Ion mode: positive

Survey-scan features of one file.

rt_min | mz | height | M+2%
17.06 | 435.366 | 7.8e1 | -
17.06 | 509.357 | 7.6e1 | -
17.06 | 653.652 | 7.1e1 | -
17.06 | 688.506 | 6.1e1 | -
17.06 | 398.361 | 5.3e1 | -
17.06 | 804.606 | 5.0e1 | -
17.07 | 539.513 | 1.5e2 | -
17.07 | 672.616 | 1.4e2 | -
17.07 | 645.585 | 1.4e2 | -
17.07 | 477.400 | 1.2e2 | -
17.07 | 497.466 | 1.1e2 | -
17.07 | 481.329 | 9.6e1 | -
17.07 | 514.522 | 7.9e1 | -
17.07 | 749.555 | 5.6e1 | -
17.07 | 424.361 | 1.5e2 | -
17.07 | 557.446 | 1.3e2 | -
17.07 | 543.439 | 1.3e2 | -
17.07 | 461.373 | 1.3e2 | -
17.07 | 688.650 | 1.3e2 | -
17.07 | 759.202 | 1.2e2 | -
17.07 | 531.454 | 1.1e2 | -
17.07 | 726.616 | 1.1e2 | -
17.07 | 513.511 | 8.0e1 | -
17.07 | 730.566 | 7.7e1 | -
17.07 | 584.602 | 6.4e1 | -
17.07 | 500.505 | 5.7e1 | -
17.07 | 291.250 | 5.6e1 | -
17.07 | 416.311 | 4.3e1 | -
17.08 | 629.538 | 1.4e2 | -
17.08 | 690.656 | 1.4e2 | -
17.08 | 627.526 | 1.4e2 | -
17.08 | 657.554 | 1.4e2 | -
17.08 | 699.591 | 1.3e2 | -
17.08 | 481.441 | 1.2e2 | -
17.08 | 623.618 | 1.1e2 | -
17.08 | 420.341 | 8.0e1 | -
17.08 | 556.568 | 7.8e1 | -
17.08 | 617.455 | 6.6e1 | -
17.08 | 731.574 | 6.2e1 | -
17.08 | 786.607 | 5.9e1 | -
17.09 | 677.642 | 9.2e1 | -
17.09 | 716.679 | 7.4e1 | -
17.09 | 426.388 | 7.3e1 | -
17.09 | 434.359 | 6.8e1 | -
17.09 | 577.381 | 6.2e1 | -
17.09 | 430.318 | 4.6e1 | -
17.10 | 491.420 | 1.5e2 | -
17.10 | 467.418 | 1.2e2 | -
17.10 | 673.621 | 1.0e2 | -
17.10 | 569.461 | 1.0e2 | -
17.10 | 501.402 | 9.9e1 | -
17.10 | 610.170 | 8.1e1 | -
17.10 | 738.629 | 7.1e1 | -
17.10 | 403.296 | 6.5e1 | -
17.10 | 368.308 | 5.7e1 | -
17.10 | 703.676 | 4.8e1 | -
17.10 | 349.287 | 4.8e1 | -
17.11 | 672.624 | 1.4e2 | -
17.11 | 517.428 | 1.3e2 | -
17.11 | 449.377 | 1.2e2 | -
17.11 | 447.352 | 1.0e2 | -
17.11 | 583.472 | 9.5e1 | -
17.11 | 713.606 | 7.9e1 | -
17.11 | 421.346 | 7.3e1 | -
17.11 | 533.362 | 6.7e1 | -
17.11 | 336.287 | 5.2e1 | -
17.11 | 416.303 | 4.7e1 | -
17.12 | 603.536 | 1.5e2 | -
17.12 | 513.406 | 1.1e2 | -
17.12 | 393.312 | 1.1e2 | -
17.12 | 704.669 | 1.1e2 | -
17.12 | 541.431 | 9.2e1 | -
17.12 | 597.489 | 9.1e1 | -
17.12 | 720.683 | 8.5e1 | -
17.12 | 102.090 | 8.3e1 | -
17.12 | 653.543 | 8.1e1 | -
17.12 | 313.235 | 7.6e1 | -
17.12 | 528.537 | 5.6e1 | -
17.12 | 352.305 | 5.2e1 | -
17.12 | 512.403 | 1.5e2 | -
17.12 | 477.406 | 1.3e2 | -
17.12 | 459.345 | 1.2e2 | -
17.12 | 663.637 | 1.1e2 | -
17.12 | 655.555 | 1.1e2 | -
17.12 | 666.664 | 9.9e1 | -
17.12 | 740.625 | 9.3e1 | -
17.12 | 724.616 | 9.0e1 | -
17.12 | 460.371 | 7.9e1 | -
17.12 | 435.360 | 7.4e1 | -
17.12 | 788.591 | 7.4e1 | -
17.12 | 570.589 | 7.0e1 | -
17.12 | 412.383 | 6.2e1 | -
17.12 | 511.390 | 6.1e1 | -
17.12 | 832.618 | 5.4e1 | -
17.13 | 631.567 | 1.5e2 | -
17.13 | 617.562 | 1.4e2 | -
17.13 | 487.376 | 1.4e2 | -
17.13 | 451.387 | 1.4e2 | -
17.13 | 423.350 | 1.1e2 | -
17.13 | 702.667 | 1.0e2 | -
